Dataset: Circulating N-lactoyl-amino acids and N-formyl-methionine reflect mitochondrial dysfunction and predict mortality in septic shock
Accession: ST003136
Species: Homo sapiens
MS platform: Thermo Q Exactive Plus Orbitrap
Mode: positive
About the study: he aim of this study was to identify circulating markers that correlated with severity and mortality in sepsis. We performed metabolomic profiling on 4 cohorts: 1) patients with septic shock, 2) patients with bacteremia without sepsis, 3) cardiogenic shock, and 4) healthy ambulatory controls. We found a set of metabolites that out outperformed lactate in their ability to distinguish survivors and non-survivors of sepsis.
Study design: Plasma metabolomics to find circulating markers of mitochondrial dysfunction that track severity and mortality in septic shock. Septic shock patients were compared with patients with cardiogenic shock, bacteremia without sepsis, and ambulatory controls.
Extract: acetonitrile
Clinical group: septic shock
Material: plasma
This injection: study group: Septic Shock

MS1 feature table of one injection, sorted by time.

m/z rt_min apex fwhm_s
183.113 2.35 2.4e5 12
542.322 2.35 2.4e5 15
600.281 2.35 1.7e5 95
533.341 2.35 1.5e5 22
416.337 2.35 1.3e5 22
496.302 2.35 1.0e5 23
496.310 2.35 9.4e4 22
680.269 2.35 6.1e4 30
381.227 2.35 5.4e4 16
616.248 2.35 5.0e4 21
147.055 2.35 5.0e4 38
160.097 2.37 1.0e6 11
386.290 2.37 7.4e5 31
116.071 2.37 7.3e5 11
194.081 2.37 5.8e5 14
274.183 2.37 5.5e5 17
482.324 2.37 3.9e5 23
534.296 2.37 3.4e5 11
489.314 2.37 2.9e5 22
482.360 2.37 2.9e5 23
360.225 2.37 2.7e5 22
511.327 2.37 2.7e5 23
329.252 2.37 2.7e5 26
238.107 2.37 2.2e5 20
480.309 2.37 2.1e5 23
412.306 2.37 2.1e5 33
338.232 2.37 1.9e5 23
317.150 2.37 1.8e5 43
176.071 2.37 1.8e5 14
276.199 2.37 1.6e5 18
218.150 2.37 1.5e5 11
191.022 2.37 1.3e5 11
526.293 2.37 1.3e5 17
502.292 2.37 1.3e5 23
555.353 2.37 1.1e5 21
147.003 2.37 9.0e4 12
554.392 2.37 8.7e4 12
263.075 2.37 8.5e4 11
224.067 2.37 6.0e4 11
148.076 2.37 6.0e4 14
235.174 2.37 5.2e4 10
177.112 2.37 5.1e4 11
392.288 2.37 4.7e4 58
313.085 2.37 4.7e4 11
146.980 2.37 4.4e4 60
230.175 2.37 4.3e4 14
490.291 2.37 4.3e4 16
339.133 2.37 4.2e4 11
151.062 2.39 3.7e5 11
162.055 2.39 1.9e5 15
94.065 2.39 1.7e5 15
516.306 2.39 8.2e4 12
504.306 2.39 7.0e4 17
102.055 2.39 6.1e4 23
148.097 2.39 5.3e4 11
164.068 2.39 4.8e4 12
178.086 2.41 6.4e4 11
250.045 2.41 5.0e4 11
251.078 2.43 1.3e5 9
137.046 2.43 1.1e5 9
275.187 2.43 8.2e4 20
270.043 2.43 7.9e4 14
261.076 2.43 7.3e4 10
591.317 2.43 6.7e4 37
253.141 2.43 6.0e4 19
112.051 2.43 5.6e4 10
269.059 2.43 5.2e4 12
336.216 2.43 5.1e4 27
240.024 2.43 5.1e4 9
531.313 2.43 4.7e4 27
315.236 2.45 1.1e6 24
384.274 2.45 3.2e5 30
448.306 2.45 2.3e5 32
129.066 2.45 2.2e5 9
104.992 2.45 1.5e5 25
319.129 2.45 1.1e5 21
277.118 2.45 1.0e5 22
273.060 2.45 9.5e4 10
555.855 2.45 5.7e4 22
168.066 2.45 5.6e4 19
481.312 2.45 5.5e4 22
257.157 2.45 5.3e4 17
155.118 2.45 5.2e4 9
424.160 2.45 5.0e4 21
321.121 2.45 4.9e4 16
314.218 2.45 4.6e4 10
314.214 2.45 4.5e4 22
454.293 2.47 2.6e5 26
109.032 2.47 1.2e5 6
145.097 2.47 6.1e4 11
129.102 2.47 5.2e4 13
476.275 2.47 5.2e4 19
141.004 2.47 4.3e4 8
167.079 2.53 9.8e4 10
172.040 2.58 1.1e6 5
155.154 2.58 5.5e4 17
302.233 2.60 1.2e6 19
388.306 2.60 3.5e5 30
367.209 2.60 8.4e4 37
289.141 2.60 4.3e4 16
312.217 2.62 1.1e6 19
102.066 2.62 5.2e5 11
326.196 2.62 7.7e4 20
174.036 2.62 7.4e4 9
90.037 2.62 6.5e4 15
382.259 2.62 5.7e4 45
347.160 2.62 4.3e4 15
325.216 2.62 4.2e4 33
150.058 2.64 7.1e5 11
498.288 2.64 2.5e5 29
489.281 2.64 1.9e5 32
480.278 2.64 1.8e5 29
510.354 2.64 1.5e5 10
517.302 2.64 1.3e5 28
234.043 2.64 8.6e4 12
470.288 2.64 7.7e4 33
188.014 2.64 6.8e4 9
987.595 2.64 6.1e4 26
180.088 2.64 6.0e4 13
519.253 2.64 5.3e4 27
132.048 2.64 4.7e4 11
576.237 2.64 4.6e4 28
86.060 2.66 7.0e5 12
199.083 2.66 1.5e5 12
113.071 2.66 1.0e5 11
510.259 2.66 8.3e4 33
173.044 2.66 7.0e4 10
965.617 2.66 6.1e4 24
554.255 2.66 5.8e4 28
221.064 2.66 5.2e4 13
208.111 2.66 4.5e4 9
211.119 2.68 3.7e5 12
452.328 2.68 2.4e5 32
330.227 2.68 1.8e5 20
899.635 2.68 1.7e5 27
462.267 2.68 1.2e5 29
526.264 2.68 7.1e4 34
923.624 2.68 4.1e4 27
128.107 2.68 4.1e4 57
167.093 2.70 5.2e5 13
85.028 2.70 1.2e5 7
128.082 2.72 2.8e5 4
126.077 2.72 1.4e5 12
291.252 2.72 8.4e4 10
504.319 2.76 1.7e5 17
85.028 2.76 1.6e5 15
512.334 2.76 1.1e5 29
482.306 2.76 9.6e4 15
267.077 2.76 6.4e4 12
204.134 2.76 5.1e4 9
158.081 2.76 4.6e4 29
144.077 2.76 4.6e4 12
300.217 2.78 9.9e5 19
592.372 2.78 5.8e5 18
548.346 2.78 4.0e5 18
516.299 2.78 3.7e5 29
468.351 2.78 3.1e5 30
526.333 2.78 2.9e5 16
116.071 2.78 2.7e5 15
142.061 2.78 1.8e5 11
134.081 2.78 1.2e5 11
245.095 2.78 1.1e5 11
303.170 2.78 1.0e5 26
571.362 2.78 9.8e4 18
212.103 2.78 7.4e4 11
415.936 2.78 6.2e4 18
943.599 2.78 6.0e4 29
231.142 2.78 5.4e4 21
168.096 2.78 4.3e4 15
128.082 2.80 8.3e5 9
570.359 2.80 4.3e5 19
494.285 2.80 2.9e5 32
146.081 2.80 2.8e5 11
235.119 2.80 1.8e5 12
141.088 2.80 6.3e4 11
271.165 2.84 3.5e5 26
248.168 2.84 2.3e5 19
291.222 2.84 1.3e5 19
560.263 2.84 1.1e5 32
199.108 2.84 1.1e5 15
140.082 2.84 7.0e4 24
290.230 2.84 6.0e4 18
288.204 2.84 5.3e4 22
592.873 2.86 3.3e5 19
132.987 2.86 2.5e5 10
137.046 2.86 1.4e5 12
135.997 2.86 9.6e4 11
167.074 2.86 8.6e4 11
262.144 2.86 7.2e4 13
229.143 2.86 4.9e4 21
360.274 2.88 6.6e5 23
293.147 2.88 2.5e5 28
538.281 2.90 2.8e5 31
445.160 2.90 9.4e4 13
491.165 2.90 4.8e4 22
346.241 2.90 4.2e4 27
190.050 2.92 8.5e5 24
636.398 2.92 5.4e5 20
658.411 2.92 4.7e5 21
430.277 2.92 2.4e5 20
495.379 2.92 2.1e5 21
407.225 2.92 1.3e5 11
415.601 2.92 1.1e5 18
263.103 2.92 5.1e4 23
659.915 2.92 4.6e4 17
488.277 2.94 6.9e5 31
614.385 2.94 5.6e5 19
105.034 2.94 3.3e5 20
921.617 2.94 2.3e5 28
125.071 2.94 2.1e5 29
356.243 2.94 1.9e5 38
460.296 2.94 1.4e5 20
143.082 2.94 1.3e5 11
477.213 2.94 1.2e5 24
495.289 2.94 8.3e4 29
469.354 2.94 5.9e4 30
317.056 2.94 5.5e4 34
309.121 2.94 5.2e4 23
155.070 2.94 5.2e4 26
272.169 2.94 4.9e4 28
373.219 2.94 4.8e4 29
166.072 2.96 4.2e5 11
180.065 2.96 4.0e5 20
444.952 2.96 3.4e5 20
215.070 2.96 1.9e5 10
177.999 2.96 8.0e4 16
430.162 2.96 6.1e4 27
246.152 2.96 6.0e4 16
289.071 2.96 4.3e4 21
467.348 2.98 1.1e6 30
479.229 2.98 9.7e5 22
508.374 2.98 4.1e5 15
581.239 2.98 4.0e5 25
680.424 2.98 3.9e5 20
112.051 2.98 3.6e5 10
658.913 2.98 3.1e5 21
315.134 2.98 3.0e5 31
702.939 2.98 2.3e5 20
120.044 2.98 2.1e5 17
359.124 2.98 1.7e5 27
259.165 2.98 1.6e5 28
141.139 2.98 1.5e5 11
760.290 2.98 1.3e5 26
191.053 2.98 8.7e4 23
197.084 2.98 7.8e4 10
757.399 2.98 7.5e4 10
185.092 2.98 6.9e4 10
200.997 2.98 6.5e4 24
288.088 2.98 6.4e4 24
430.295 2.98 6.2e4 35
243.134 2.98 5.6e4 18
187.108 2.98 5.5e4 11
754.399 2.98 5.4e4 7
188.054 2.98 5.4e4 11
245.186 2.98 4.7e4 18
490.275 2.98 4.3e4 31
210.114 2.98 4.3e4 7
305.086 3.00 1.2e6 11
154.061 3.00 1.2e6 10
283.103 3.00 1.0e6 11
286.103 3.00 9.3e5 10
308.085 3.00 9.2e5 11
324.059 3.00 4.6e5 12
195.076 3.00 2.3e5 17
136.062 3.00 1.2e5 13
386.124 3.00 8.2e4 26
583.303 3.00 5.8e4 18
214.073 3.00 5.3e4 7
476.174 3.00 4.4e4 10
836.898 3.00 4.3e4 12
100.112 3.02 1.4e5 92
281.147 3.02 1.2e5 13
474.303 3.04 4.9e5 18
459.627 3.04 4.2e5 21
321.059 3.04 4.1e5 12
605.236 3.04 3.9e5 18
341.157 3.04 3.2e5 11
702.437 3.04 3.1e5 21
759.286 3.04 2.5e5 24
489.647 3.04 1.6e5 16
346.259 3.04 1.2e5 15
642.216 3.04 8.0e4 18
216.123 3.04 6.5e4 11
504.657 3.04 6.0e4 15
344.243 3.04 4.8e4 16
460.630 3.04 4.4e4 15
621.210 3.04 4.4e4 18
315.203 3.06 6.8e4 9
723.298 3.06 6.0e4 10
279.132 3.08 6.0e5 9
174.998 3.08 2.3e5 15
199.001 3.08 1.8e5 27
666.248 3.08 1.1e5 11
295.106 3.08 9.4e4 9
500.178 3.08 8.2e4 13
110.071 3.08 4.4e4 64
375.098 3.08 4.3e4 24
305.197 3.10 5.9e5 7
122.081 3.10 5.7e5 22
488.978 3.10 4.8e5 18
724.450 3.10 2.9e5 23
269.126 3.10 1.9e5 6
441.124 3.10 1.6e5 5
687.227 3.10 1.4e5 11
608.341 3.10 1.3e5 6
224.029 3.10 1.3e5 20
586.359 3.10 1.1e5 5
174.103 3.10 1.1e5 7
308.184 3.10 1.0e5 15
128.953 3.10 9.9e4 6
227.029 3.10 9.2e4 9
107.967 3.10 8.6e4 23
261.094 3.10 8.4e4 9
719.293 3.10 7.8e4 5
265.116 3.10 5.4e4 46
213.160 3.10 4.6e4 28
257.149 3.12 7.3e5 12
181.010 3.12 3.3e5 5
746.463 3.12 2.9e5 18
200.054 3.12 2.7e5 6
641.213 3.12 2.3e5 17
104.992 3.12 2.0e5 11
160.025 3.12 1.5e5 6
643.210 3.12 9.1e4 16
484.212 3.12 6.9e4 9
741.275 3.12 5.6e4 5
130.065 3.12 5.0e4 6
98.071 3.12 4.4e4 61
138.043 3.15 6.8e5 6
273.084 3.15 5.7e5 6
503.653 3.15 4.9e5 16
182.104 3.15 3.4e5 6
462.231 3.15 2.1e5 12
195.099 3.15 1.7e5 6
664.289 3.15 1.3e5 4
273.109 3.15 1.0e5 6
110.035 3.15 8.8e4 7
226.069 3.15 7.1e4 18
663.195 3.15 6.1e4 5
781.268 3.15 4.5e4 15
641.308 3.17 2.6e5 6
341.211 3.17 1.5e5 16
481.067 3.17 8.3e4 6
119.035 3.17 7.7e4 5
111.092 3.17 6.4e4 80
186.076 3.17 6.4e4 5
257.113 3.18 6.7e5 9
274.201 3.18 6.7e5 13
533.004 3.18 5.3e5 10
80.948 3.18 4.5e5 6
547.680 3.18 3.4e5 11
518.329 3.18 3.1e5 17
251.102 3.18 3.1e5 7
768.476 3.18 2.5e5 12
479.202 3.18 2.5e5 18
765.333 3.18 2.4e5 13
396.162 3.18 2.3e5 5
563.379 3.18 1.7e5 7
82.945 3.18 1.6e5 13
790.489 3.18 1.5e5 12
172.072 3.18 8.4e4 93
294.957 3.18 8.0e4 5
402.285 3.18 7.1e4 12
370.172 3.20 9.5e5 8
370.208 3.20 4.5e5 13
245.077 3.20 3.9e5 9
696.313 3.20 3.6e5 7
360.203 3.20 3.3e5 6
533.340 3.20 2.2e5 17
96.922 3.20 1.9e5 7
599.249 3.20 9.4e4 19
563.358 3.20 7.8e4 5
267.009 3.20 7.8e4 8
114.075 3.22 7.5e5 13
562.355 3.22 3.4e5 7
152.022 3.24 4.9e5 9
450.201 3.24 1.0e5 11
812.503 3.24 9.2e4 12
372.224 3.24 7.9e4 7
208.133 3.26 1.2e6 8
172.119 3.26 1.2e6 11
112.050 3.26 7.4e5 12
371.167 3.26 6.6e5 8
302.196 3.26 3.4e5 11
284.185 3.26 3.3e5 17
548.014 3.26 2.6e5 13
155.093 3.26 1.8e5 12
229.002 3.26 8.2e4 5
86.071 3.28 4.5e5 11
114.735 3.28 3.2e5 7
258.108 3.28 3.0e5 11
99.043 3.28 2.9e5 9
577.030 3.28 2.2e5 12
111.055 3.28 1.6e5 61
86.069 3.28 1.4e5 9
71.048 3.28 1.1e5 12
225.271 3.28 8.3e4 8
114.733 3.30 7.4e5 9
124.087 3.30 3.5e5 102
226.082 3.32 1.0e6 12
